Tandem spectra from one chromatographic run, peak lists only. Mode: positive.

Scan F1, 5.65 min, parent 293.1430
{"peak_list": [[160.135, 100], [273.224, 31], [257.201, 29], [275.203, 29], [215.181, 28], [161.135, 27], [180.849, 24], [229.190, 24], [291.191, 23], [235.201, 22], [155.068, 19], [182.910, 19], [291.166, 19], [115.035, 18], [264.199, 18], [239.127, 15], [257.140, 15], [259.975, 13], [207.130, 12], [147.111, 11], [203.867, 11], [251.135, 10]]}

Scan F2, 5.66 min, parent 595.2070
{"peak_list": [[593.331, 100], [379.188, 59], [591.321, 58], [275.146, 53], [189.093, 52], [243.135, 49], [331.706, 49], [131.049, 48], [309.845, 48], [483.196, 47], [575.385, 46], [593.395, 46], [361.238, 45], [580.336, 45], [539.362, 44], [269.139, 44], [529.635, 44], [437.246, 43], [137.990, 42], [257.067, 42], [125.095, 40], [341.186, 40]]}

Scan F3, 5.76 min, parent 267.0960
{"peak_list": [[181.009, 100], [251.232, 94], [214.977, 93], [176.016, 85], [251.207, 83], [154.127, 76], [265.177, 70], [248.988, 68], [161.133, 67], [265.232, 67], [135.004, 65], [197.068, 63], [207.145, 59], [137.059, 57], [187.155, 31], [248.113, 30]]}

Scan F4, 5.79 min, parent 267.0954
{"peak_list": [[97.104, 100], [157.107, 100], [107.083, 85], [141.091, 81], [253.182, 81], [265.191, 81], [265.125, 80], [117.068, 75], [145.104, 68], [213.128, 68], [124.124, 63], [174.998, 63], [219.011, 63], [251.201, 59], [205.190, 58], [87.974, 53], [231.171, 39]]}

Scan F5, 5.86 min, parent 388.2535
{"peak_list": [[269.249, 100], [217.083, 16], [367.239, 14], [144.877, 13], [201.156, 13], [246.160, 13], [386.328, 13], [211.102, 12], [245.072, 12], [273.018, 11], [136.921, 11], [332.232, 11], [325.067, 11], [353.267, 11], [388.256, 11], [284.031, 10], [221.132, 10], [263.016, 10], [371.166, 9], [213.203, 9], [225.006, 9], [250.035, 9]]}

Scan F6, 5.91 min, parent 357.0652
{"peak_list": [[314.191, 100], [296.297, 73], [355.365, 62], [332.200, 62], [339.332, 53], [189.172, 52], [260.740, 52], [355.253, 52], [338.344, 48], [321.189, 47], [340.246, 47], [181.124, 45], [313.179, 44], [316.197, 44], [331.963, 42], [100.084, 41], [310.035, 41], [315.193, 40], [231.165, 39], [344.170, 39], [283.251, 38], [339.174, 38]]}

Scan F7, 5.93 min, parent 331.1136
{"peak_list": [[313.177, 100], [253.215, 68], [329.175, 55], [210.853, 48], [269.194, 39], [147.098, 38], [285.159, 38], [291.129, 38], [151.074, 35], [273.920, 35], [207.213, 34], [174.122, 33], [129.960, 32], [287.078, 32], [304.092, 31], [217.188, 30], [293.180, 30], [233.087, 29], [312.263, 29], [290.168, 27], [174.982, 26], [237.142, 26]]}

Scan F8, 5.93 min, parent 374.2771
{"peak_list": [[253.212, 100], [242.245, 35], [335.159, 35], [129.090, 32], [172.009, 32], [254.219, 30], [281.248, 30], [339.174, 29], [313.175, 29], [340.668, 29], [221.198, 27], [333.270, 26], [345.855, 25], [268.281, 25], [333.168, 24], [236.098, 24], [282.277, 21], [312.334, 20], [285.183, 20], [335.218, 20], [364.187, 20], [353.177, 19]]}

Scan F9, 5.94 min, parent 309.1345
{"peak_list": [[291.196, 100], [307.199, 39], [307.105, 33], [146.079, 32], [300.245, 30], [176.153, 29], [216.842, 29], [225.170, 29], [233.008, 28], [125.101, 28], [293.214, 26], [193.126, 25], [153.091, 25], [245.199, 25], [109.069, 23], [273.179, 23], [256.878, 22], [274.177, 22], [231.131, 21], [205.170, 21], [263.191, 20], [262.197, 19]]}

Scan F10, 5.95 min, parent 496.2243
{"peak_list": [[494.302, 100], [184.070, 99], [479.324, 99], [125.000, 95], [108.138, 84], [409.217, 82], [412.497, 82], [419.666, 73], [123.042, 67], [447.316, 67], [145.083, 65], [216.108, 64], [259.161, 63], [165.129, 62], [225.150, 62], [294.200, 62], [376.191, 62], [215.240, 61], [216.087, 61], [309.173, 61], [177.118, 59], [320.159, 58]]}

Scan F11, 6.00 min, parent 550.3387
{"peak_list": [[548.335, 100], [147.118, 89], [535.329, 85], [547.361, 79], [231.216, 69], [107.083, 68], [227.201, 67], [548.263, 67], [452.753, 65], [493.327, 65], [123.044, 64], [290.196, 64], [531.390, 64], [297.215, 61], [389.193, 61], [114.935, 60], [548.827, 60], [132.102, 59], [526.507, 59], [548.006, 59], [125.099, 56], [221.151, 56]]}

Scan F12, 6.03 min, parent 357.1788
{"peak_list": [[355.154, 100], [314.189, 36], [290.155, 25], [313.144, 24], [355.292, 24], [171.032, 23], [355.238, 22], [347.204, 21], [246.232, 21], [191.109, 19], [355.382, 19], [269.240, 19], [296.300, 19], [355.360, 19], [297.311, 18], [255.048, 18], [333.306, 18], [306.206, 17], [136.086, 15], [227.158, 15], [232.128, 15], [315.193, 15]]}

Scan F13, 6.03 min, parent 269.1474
{"peak_list": [[267.158, 100], [226.963, 32], [253.219, 32], [97.102, 31], [141.095, 31], [225.220, 30], [160.036, 30], [196.102, 30], [217.191, 30], [123.117, 28], [234.201, 28], [107.083, 27], [208.051, 26], [267.187, 25], [253.242, 24], [249.217, 24], [233.193, 23], [194.128, 22], [251.119, 18], [235.182, 6], [221.812, 5]]}

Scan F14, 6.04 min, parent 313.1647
{"peak_list": [[185.026, 100], [271.164, 94], [265.219, 80], [267.125, 78], [207.176, 77], [264.992, 75], [283.167, 75], [215.044, 70], [241.147, 70], [298.266, 70], [311.129, 70], [311.315, 70], [110.099, 69], [269.270, 67], [177.055, 64], [180.121, 63], [241.069, 63], [106.087, 59], [163.145, 59], [311.164, 59], [255.226, 58], [277.738, 56]]}

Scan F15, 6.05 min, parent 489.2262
{"peak_list": [[389.229, 100], [299.174, 83], [197.115, 82], [365.140, 82], [487.001, 81], [487.285, 78], [245.153, 72], [468.333, 72], [114.948, 71], [326.788, 71], [423.703, 71], [241.168, 69], [218.122, 68], [284.012, 67], [333.198, 67], [406.171, 65], [429.429, 65], [486.241, 65], [189.164, 62], [279.116, 62], [302.180, 62], [105.066, 61]]}

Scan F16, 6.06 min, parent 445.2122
{"peak_list": [[109.026, 100], [420.196, 70], [187.133, 67], [323.200, 64], [443.296, 64], [201.091, 60], [411.289, 59], [105.009, 58], [205.090, 58], [211.067, 53], [249.142, 53], [295.865, 52], [387.221, 52], [146.091, 51], [235.005, 51], [342.769, 51], [443.238, 51], [153.045, 49], [346.374, 48], [427.382, 48], [443.351, 48], [155.033, 47]]}

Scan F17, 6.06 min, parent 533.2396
{"peak_list": [[531.365, 100], [442.258, 32], [181.049, 29], [283.137, 27], [133.092, 26], [180.956, 26], [288.219, 26], [227.128, 26], [407.134, 26], [263.159, 25], [293.204, 25], [217.180, 25], [143.970, 24], [191.109, 24], [301.184, 24], [489.036, 24], [497.381, 24], [135.002, 23], [504.190, 23], [387.194, 23], [461.288, 23], [472.352, 22]]}

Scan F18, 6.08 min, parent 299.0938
{"peak_list": [[268.255, 100], [164.174, 98], [261.187, 98], [256.161, 82], [130.078, 69], [283.254, 69], [197.157, 67], [151.111, 59], [297.249, 57], [257.258, 48], [297.170, 44], [280.298, 31]]}

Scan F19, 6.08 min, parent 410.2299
{"peak_list": [[222.087, 100], [145.056, 74], [130.999, 69], [134.120, 69], [188.087, 69], [241.159, 69], [364.180, 69], [355.223, 68], [382.762, 65], [295.221, 64], [373.202, 64], [371.166, 62], [393.339, 61], [196.074, 59], [223.127, 59], [245.100, 59], [350.147, 59], [125.101, 58], [250.863, 58], [123.018, 57], [309.313, 55], [407.243, 55]]}

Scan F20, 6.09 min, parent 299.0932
{"peak_list": [[229.238, 100], [183.139, 96], [171.011, 93], [282.284, 89], [260.142, 86], [257.099, 84], [273.199, 82], [195.818, 77], [265.141, 77], [209.189, 73], [209.025, 71], [219.205, 71], [201.012, 66], [283.222, 63], [107.087, 57], [169.119, 55], [208.214, 55], [275.263, 55], [281.178, 55], [297.163, 52], [296.306, 41], [127.072, 30]]}

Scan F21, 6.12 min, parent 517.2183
{"peak_list": [[385.239, 100], [515.376, 81], [188.106, 52], [196.122, 50], [243.132, 50], [341.128, 50], [131.088, 49], [281.131, 49], [337.862, 49], [491.760, 49], [515.333, 49], [201.165, 48], [262.765, 48], [503.333, 48], [282.217, 47], [139.081, 46], [295.208, 46], [355.219, 46], [499.327, 46], [107.081, 45], [227.128, 45], [329.228, 45]]}

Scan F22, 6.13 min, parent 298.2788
{"peak_list": [[120.041, 100], [129.068, 78], [219.211, 76], [191.187, 67], [283.231, 67], [229.019, 55], [209.129, 52], [257.249, 52], [205.122, 50], [261.212, 50], [109.101, 33]]}

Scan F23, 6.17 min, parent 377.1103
{"peak_list": [[297.241, 100], [298.247, 27], [375.254, 11], [299.243, 7], [234.131, 6], [274.164, 6], [158.098, 5], [319.159, 5], [155.147, 5], [317.207, 5], [240.106, 5], [199.037, 5], [267.845, 5], [277.148, 5], [357.278, 4], [196.847, 4], [263.197, 4], [312.232, 4], [148.859, 4], [293.293, 4], [304.176, 4], [341.013, 4]]}

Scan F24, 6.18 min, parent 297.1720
{"peak_list": [[277.219, 100], [149.133, 88], [295.244, 84], [279.209, 59], [237.977, 55], [195.103, 52], [257.163, 49], [189.827, 48], [96.087, 47], [137.112, 43], [152.108, 42], [264.112, 42], [295.140, 42], [105.072, 41], [122.110, 40], [273.098, 40], [221.154, 39], [279.232, 37], [93.069, 35], [131.830, 35], [279.831, 34], [179.140, 33]]}

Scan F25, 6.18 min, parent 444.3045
{"peak_list": [[401.169, 100], [303.198, 82], [149.101, 80], [235.738, 77], [437.871, 76], [227.206, 73], [136.975, 72], [283.274, 72], [283.251, 70], [313.781, 70], [405.118, 70], [357.146, 69], [441.313, 68], [241.171, 66], [240.745, 63], [343.218, 62], [190.142, 61], [407.283, 59], [279.236, 58], [296.732, 58], [338.344, 58], [409.133, 58]]}

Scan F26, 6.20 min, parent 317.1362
{"peak_list": [[315.221, 100], [277.184, 35], [284.229, 31], [315.144, 28], [285.923, 27], [179.105, 26], [257.980, 26], [224.872, 24], [173.883, 23], [164.909, 21], [109.067, 21], [272.204, 20], [245.228, 18], [295.184, 18], [306.161, 13], [220.181, 12], [315.288, 6]]}

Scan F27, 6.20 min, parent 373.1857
{"peak_list": [[297.239, 100], [371.154, 79], [223.138, 78], [371.335, 66], [335.301, 65], [370.664, 65], [283.263, 61], [251.238, 58], [285.136, 54], [359.304, 54], [370.749, 53], [125.135, 49], [268.260, 48], [163.071, 47], [358.301, 47], [269.273, 46], [199.135, 45], [275.259, 45], [333.070, 45], [333.165, 45], [335.184, 39], [254.177, 38]]}

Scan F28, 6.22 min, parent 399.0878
{"peak_list": [[283.265, 100], [296.296, 32], [352.710, 18], [95.983, 16], [244.300, 15], [253.217, 15], [173.123, 14], [315.833, 14], [238.038, 13], [285.166, 13], [291.081, 12], [292.942, 12], [245.072, 12], [282.708, 12], [297.297, 12], [318.271, 11], [382.373, 11], [240.094, 11], [338.346, 11], [105.034, 11], [287.183, 11], [380.686, 10]]}

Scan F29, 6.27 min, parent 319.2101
{"peak_list": [[317.212, 100], [151.096, 51], [291.163, 31], [218.105, 29], [137.138, 26], [252.015, 24], [317.162, 21], [177.089, 19], [236.267, 19], [242.995, 19], [253.176, 19], [213.227, 17], [317.682, 7], [224.198, 3]]}

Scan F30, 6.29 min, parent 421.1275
{"peak_list": [[341.269, 100], [342.270, 24], [373.702, 3], [419.196, 3], [344.167, 3], [324.214, 3], [173.068, 3], [115.993, 2], [419.300, 2], [419.275, 2], [234.191, 2], [365.152, 2], [119.879, 2], [193.071, 2], [218.169, 2], [232.125, 2], [295.208, 2], [225.156, 2], [257.159, 2], [335.006, 2], [403.264, 2], [128.118, 2]]}

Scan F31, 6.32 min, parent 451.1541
{"peak_list": [[227.201, 100], [449.286, 99], [371.163, 82], [133.089, 47], [397.244, 46], [409.322, 46], [263.160, 44], [440.786, 44], [375.045, 43], [340.202, 42], [403.172, 42], [421.053, 42], [432.193, 42], [440.256, 42], [264.128, 38], [203.140, 38], [349.161, 37], [268.147, 35], [430.200, 35], [433.244, 34], [364.263, 32], [393.213, 32]]}

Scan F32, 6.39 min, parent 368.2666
{"peak_list": [[327.201, 100], [328.198, 76], [366.145, 75], [330.196, 48], [151.054, 41], [215.094, 41], [231.749, 37], [147.986, 37], [132.088, 36], [263.175, 36], [346.215, 36], [136.123, 35], [209.198, 34], [328.290, 34], [349.079, 34], [257.143, 33], [261.035, 33], [291.238, 32], [345.218, 32], [351.299, 32], [299.163, 31], [185.021, 30]]}

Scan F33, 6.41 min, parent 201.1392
{"peak_list": [[160.992, 100], [159.948, 89], [179.081, 87], [158.965, 78], [110.107, 76], [97.104, 73], [103.087, 73], [117.091, 71], [96.935, 69], [170.957, 62], [128.946, 60], [199.124, 31]]}

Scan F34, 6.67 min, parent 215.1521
{"peak_list": [[180.036, 100], [154.981, 76], [166.174, 71], [98.069, 66], [179.102, 64], [213.140, 60], [112.037, 53], [138.151, 52], [78.000, 19]]}

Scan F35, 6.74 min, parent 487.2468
{"peak_list": [[188.106, 100], [485.343, 98], [387.194, 88], [467.809, 82], [133.096, 81], [397.161, 79], [177.105, 73], [181.138, 72], [348.062, 70], [425.348, 70], [235.161, 67], [283.278, 67], [383.343, 67], [218.149, 66], [254.206, 64], [370.903, 63], [467.318, 63], [270.791, 61], [314.191, 61], [388.276, 61], [109.099, 60], [152.816, 60]]}

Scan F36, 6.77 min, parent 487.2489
{"peak_list": [[403.233, 100], [402.095, 97], [440.265, 91], [239.228, 86], [442.690, 84], [485.329, 84], [133.092, 80], [117.089, 78], [347.156, 75], [187.098, 73], [353.171, 73], [227.089, 72], [270.084, 72], [397.185, 72], [441.209, 72], [460.208, 72], [485.036, 72], [471.220, 70], [257.025, 69], [453.296, 69], [485.360, 67], [415.197, 66]]}

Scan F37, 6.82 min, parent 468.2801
{"peak_list": [[451.360, 100], [452.362, 55], [301.272, 36], [214.974, 33], [384.200, 32], [131.077, 32], [407.336, 29], [465.989, 29], [177.111, 28], [218.190, 26], [184.115, 25], [272.263, 25], [453.381, 25], [465.272, 25], [347.158, 25], [133.083, 24], [275.246, 24], [341.782, 24], [448.321, 24], [253.176, 23], [242.233, 23], [309.128, 23]]}

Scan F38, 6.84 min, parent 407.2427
{"peak_list": [[133.086, 100], [177.112, 100], [239.155, 96], [257.245, 78], [313.020, 60], [134.088, 59], [177.163, 56], [297.249, 56], [176.206, 53], [356.432, 53], [240.159, 52], [213.224, 45], [241.156, 45], [346.063, 43], [209.106, 41], [309.215, 41], [169.202, 40], [122.051, 39], [145.018, 39], [258.255, 38], [111.118, 37], [405.161, 37]]}

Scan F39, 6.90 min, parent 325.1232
{"peak_list": [[323.276, 100], [78.010, 62], [270.155, 59], [285.284, 56], [100.910, 53], [208.180, 49], [204.111, 48], [133.101, 47], [210.244, 46], [226.100, 42], [323.175, 40], [277.108, 39], [265.242, 38], [271.151, 38], [267.910, 37], [325.121, 37], [303.270, 30], [209.944, 22], [234.185, 22], [251.172, 22], [306.251, 15], [287.878, 14]]}

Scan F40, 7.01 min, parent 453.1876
{"peak_list": [[413.354, 100], [450.783, 95], [451.321, 92], [177.111, 90], [415.761, 90], [357.064, 81], [442.309, 80], [442.795, 80], [309.306, 76], [351.210, 76], [214.849, 75], [370.182, 75], [444.820, 75], [390.259, 73], [391.943, 71], [323.229, 70], [417.296, 70], [142.941, 68], [226.008, 68], [227.008, 68], [443.301, 68], [170.086, 66]]}

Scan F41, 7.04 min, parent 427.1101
{"peak_list": [[425.215, 100], [311.295, 92], [425.298, 70], [396.091, 54], [387.261, 51], [157.099, 47], [228.080, 47], [269.956, 43], [324.323, 42], [325.286, 42], [425.385, 41], [268.206, 40], [279.176, 39], [393.714, 39], [144.869, 38], [193.129, 37], [187.059, 35], [312.201, 35], [305.673, 34], [389.308, 33], [407.231, 33], [255.235, 32]]}

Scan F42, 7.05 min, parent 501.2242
{"peak_list": [[499.371, 100], [253.187, 66], [421.195, 61], [422.195, 47], [175.140, 46], [453.321, 44], [246.295, 42], [485.272, 41], [383.183, 38], [415.197, 38], [421.363, 38], [227.065, 37], [499.298, 37], [498.269, 36], [177.105, 35], [440.214, 35], [467.369, 35], [408.099, 33], [422.348, 33], [133.087, 33], [392.302, 33], [410.216, 33]]}

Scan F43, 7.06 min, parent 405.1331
{"peak_list": [[325.273, 100], [326.276, 29], [311.027, 11], [215.926, 9], [306.269, 9], [375.230, 9], [111.009, 8], [307.234, 8], [148.995, 8], [403.085, 8], [225.942, 7], [381.121, 7], [402.777, 7], [366.134, 7], [403.192, 7], [298.764, 7], [378.337, 7], [318.019, 6], [222.132, 6], [235.210, 6], [361.231, 6], [389.268, 6]]}

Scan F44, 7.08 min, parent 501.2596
{"peak_list": [[421.195, 100], [499.376, 66], [253.181, 52], [297.210, 47], [166.089, 42], [499.327, 40], [226.957, 37], [453.300, 36], [498.368, 34], [159.111, 31], [229.742, 31], [175.143, 28], [165.085, 28], [251.171, 27], [399.278, 27], [423.187, 27], [492.727, 27], [465.749, 26], [172.895, 24], [271.196, 24], [439.202, 24], [152.848, 23]]}

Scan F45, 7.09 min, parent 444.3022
{"peak_list": [[311.293, 100], [105.072, 30], [442.309, 29], [441.305, 26], [107.073, 25], [207.179, 25], [312.307, 25], [191.982, 24], [167.073, 24], [414.200, 24], [133.099, 23], [163.071, 23], [429.346, 23], [357.037, 22], [394.947, 21], [325.325, 21], [427.361, 21], [319.191, 20], [287.041, 20], [390.215, 20], [271.970, 19], [254.197, 19]]}

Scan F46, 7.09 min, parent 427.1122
{"peak_list": [[425.367, 100], [425.306, 79], [195.119, 73], [231.213, 66], [273.772, 65], [325.336, 56], [372.210, 55], [408.356, 50], [108.062, 49], [311.294, 49], [179.044, 48], [425.216, 48], [142.940, 46], [296.817, 46], [389.253, 46], [424.338, 46], [229.073, 45], [275.259, 44], [324.326, 44], [385.320, 44], [319.191, 43], [407.279, 41]]}

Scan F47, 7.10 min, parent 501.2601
{"peak_list": [[499.374, 100], [253.184, 52], [421.199, 36], [233.172, 33], [271.187, 32], [488.508, 32], [498.571, 32], [273.078, 28], [282.260, 28], [370.109, 28], [396.943, 28], [427.225, 28], [189.052, 27], [290.233, 26], [338.200, 26], [483.340, 25], [108.082, 23], [187.146, 23], [457.305, 23], [465.323, 23], [390.011, 22], [399.182, 22]]}

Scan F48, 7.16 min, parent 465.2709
{"peak_list": [[133.085, 100], [283.170, 85], [271.264, 61], [231.083, 48], [347.049, 44], [205.156, 44], [177.107, 42], [208.962, 42], [367.194, 40], [221.140, 40], [202.075, 38], [284.182, 38], [333.114, 38], [333.223, 37], [183.214, 36], [227.236, 36], [345.194, 36], [462.388, 36], [463.295, 36], [176.989, 36], [159.116, 35], [445.218, 34]]}

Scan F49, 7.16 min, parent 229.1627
{"peak_list": [[171.095, 100], [227.156, 100], [131.102, 86], [121.070, 85], [108.845, 81], [186.961, 78], [131.004, 68], [103.073, 63], [195.128, 61], [123.115, 56], [149.131, 56], [197.115, 54], [128.953, 51]]}

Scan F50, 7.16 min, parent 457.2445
{"peak_list": [[303.232, 100], [78.079, 95], [135.118, 95], [352.359, 87], [95.083, 84], [396.317, 84], [429.330, 84], [385.223, 82], [455.256, 80], [273.045, 78], [244.132, 75], [375.327, 75], [230.240, 73], [261.151, 73], [137.063, 71], [399.962, 71], [197.957, 69], [412.226, 69], [203.129, 67], [383.382, 67], [431.485, 67], [455.319, 67]]}

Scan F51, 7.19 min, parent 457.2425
{"peak_list": [[95.020, 100], [453.364, 98], [415.278, 89], [145.066, 87], [455.312, 87], [383.323, 84], [355.305, 79], [384.266, 77], [414.269, 75], [272.253, 71], [255.900, 66], [381.283, 66], [414.305, 64], [457.237, 64], [253.094, 62], [147.115, 61], [329.242, 61], [191.170, 59], [432.399, 59], [440.310, 59], [330.974, 55], [148.837, 54]]}

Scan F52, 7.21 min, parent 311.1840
{"peak_list": [[293.811, 100], [309.163, 97], [266.738, 91], [113.063, 84], [276.254, 81], [221.169, 76], [110.973, 71], [242.168, 71], [208.094, 67], [144.937, 64], [153.050, 64], [250.174, 62], [132.966, 59], [143.036, 57], [207.151, 36], [239.179, 14]]}

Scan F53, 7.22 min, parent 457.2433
{"peak_list": [[383.273, 100], [250.183, 75], [339.237, 71], [455.212, 68], [297.682, 66], [308.250, 66], [406.970, 65], [439.326, 65], [305.242, 63], [307.329, 63], [455.305, 60], [105.066, 59], [309.285, 59], [316.243, 59], [133.041, 54], [199.126, 54], [436.315, 54], [267.073, 51], [455.344, 51], [239.108, 49], [273.219, 46], [373.152, 46]]}

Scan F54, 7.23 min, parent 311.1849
{"peak_list": [[309.166, 100], [289.813, 80], [170.964, 78], [95.090, 63], [200.866, 61], [293.214, 59], [135.118, 58], [309.303, 55], [177.903, 52], [146.995, 51], [247.884, 51], [309.126, 51], [110.923, 48], [197.146, 48], [221.122, 48], [227.107, 48], [115.052, 46], [153.091, 46], [193.120, 45], [272.889, 45], [207.030, 42], [252.233, 42]]}

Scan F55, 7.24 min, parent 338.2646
{"peak_list": [[303.315, 100], [254.251, 78], [165.969, 66], [195.172, 65], [278.252, 65], [303.232, 65], [173.915, 64], [137.138, 61], [151.147, 55], [198.178, 53], [251.005, 53], [279.272, 52], [255.194, 49], [321.312, 48], [257.233, 45], [139.159, 44], [191.908, 44], [245.000, 44], [207.208, 42], [278.186, 38], [304.318, 34], [141.159, 32]]}

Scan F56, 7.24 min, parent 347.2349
{"peak_list": [[345.214, 100], [345.079, 81], [158.965, 73], [164.079, 73], [212.199, 73], [244.726, 68], [151.093, 63], [333.325, 63], [315.190, 61], [327.284, 58], [345.149, 58], [153.099, 50], [200.237, 44], [333.252, 44], [247.086, 37]]}

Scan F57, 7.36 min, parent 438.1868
{"peak_list": [[435.356, 100], [435.390, 98], [201.024, 97], [427.291, 95], [294.176, 90], [397.195, 89], [315.176, 82], [187.989, 74], [375.964, 74], [107.966, 71], [287.177, 71], [375.289, 71], [301.229, 69], [419.332, 69], [193.187, 68], [329.189, 66], [436.390, 66], [311.185, 65], [245.191, 63], [134.102, 61], [421.253, 61], [312.190, 60]]}

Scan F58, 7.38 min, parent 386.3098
{"peak_list": [[368.392, 100], [369.395, 59], [324.364, 45], [338.378, 40], [350.374, 39], [344.687, 30], [369.357, 27], [261.277, 26], [109.103, 25], [117.874, 24], [220.031, 23], [293.194, 23], [232.149, 23], [370.439, 23], [285.150, 22], [99.970, 22], [168.179, 22], [360.671, 19], [280.144, 19], [326.306, 19], [384.173, 19], [94.963, 18]]}

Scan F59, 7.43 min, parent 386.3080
{"peak_list": [[368.392, 100], [369.397, 35], [384.276, 27], [375.458, 22], [127.153, 20], [338.380, 20], [156.187, 19], [302.135, 19], [302.938, 18], [339.343, 18], [384.220, 18], [213.110, 16], [231.120, 15], [334.977, 15], [371.186, 15], [333.318, 15], [220.279, 14], [299.195, 14], [338.344, 14], [384.329, 14], [97.859, 14], [289.942, 14]]}

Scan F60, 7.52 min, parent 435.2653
{"peak_list": [[239.150, 100], [133.086, 61], [240.153, 36], [197.230, 35], [177.114, 32], [115.934, 24], [134.088, 21], [332.697, 19], [222.132, 18], [286.280, 18], [392.350, 18], [97.104, 17], [409.677, 17], [221.137, 17], [239.198, 17], [331.185, 17], [178.116, 16], [221.158, 16], [345.109, 16], [376.972, 16], [131.068, 16], [255.055, 16]]}

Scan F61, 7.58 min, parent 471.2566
{"peak_list": [[469.388, 100], [435.273, 72], [265.122, 69], [289.221, 67], [290.180, 62], [414.306, 62], [392.283, 61], [353.018, 58], [363.926, 57], [429.768, 57], [434.322, 57], [455.299, 57], [158.966, 55], [236.962, 54], [280.168, 53], [453.356, 51], [468.296, 51], [253.975, 49], [309.272, 49], [411.754, 49], [440.290, 49], [296.348, 46]]}

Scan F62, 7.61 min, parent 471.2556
{"peak_list": [[468.305, 100], [469.293, 79], [213.114, 70], [179.182, 67], [228.230, 64], [323.147, 63], [468.816, 58], [167.078, 54], [127.129, 51], [469.687, 51], [425.216, 49], [225.138, 48], [376.191, 47], [406.252, 47], [348.924, 46], [403.916, 46], [391.353, 45], [428.312, 43], [199.098, 42], [422.852, 42], [459.222, 42], [176.087, 40]]}

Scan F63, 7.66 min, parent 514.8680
{"peak_list": [[513.354, 100], [210.114, 87], [279.821, 86], [380.220, 83], [260.120, 79], [405.193, 77], [172.958, 70], [267.219, 70], [512.987, 70], [155.065, 68], [177.110, 68], [376.202, 66], [371.274, 63], [378.994, 63], [512.371, 63], [177.084, 62], [216.096, 62], [353.125, 62], [450.875, 61], [397.260, 58], [478.252, 58], [217.121, 56]]}

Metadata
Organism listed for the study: Homo sapiens
Mass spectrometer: maXis
Study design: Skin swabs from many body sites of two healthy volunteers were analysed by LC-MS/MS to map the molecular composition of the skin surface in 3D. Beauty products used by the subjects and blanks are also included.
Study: 3D molecular analysis of skin surface -man -Woman. MS/MS Data
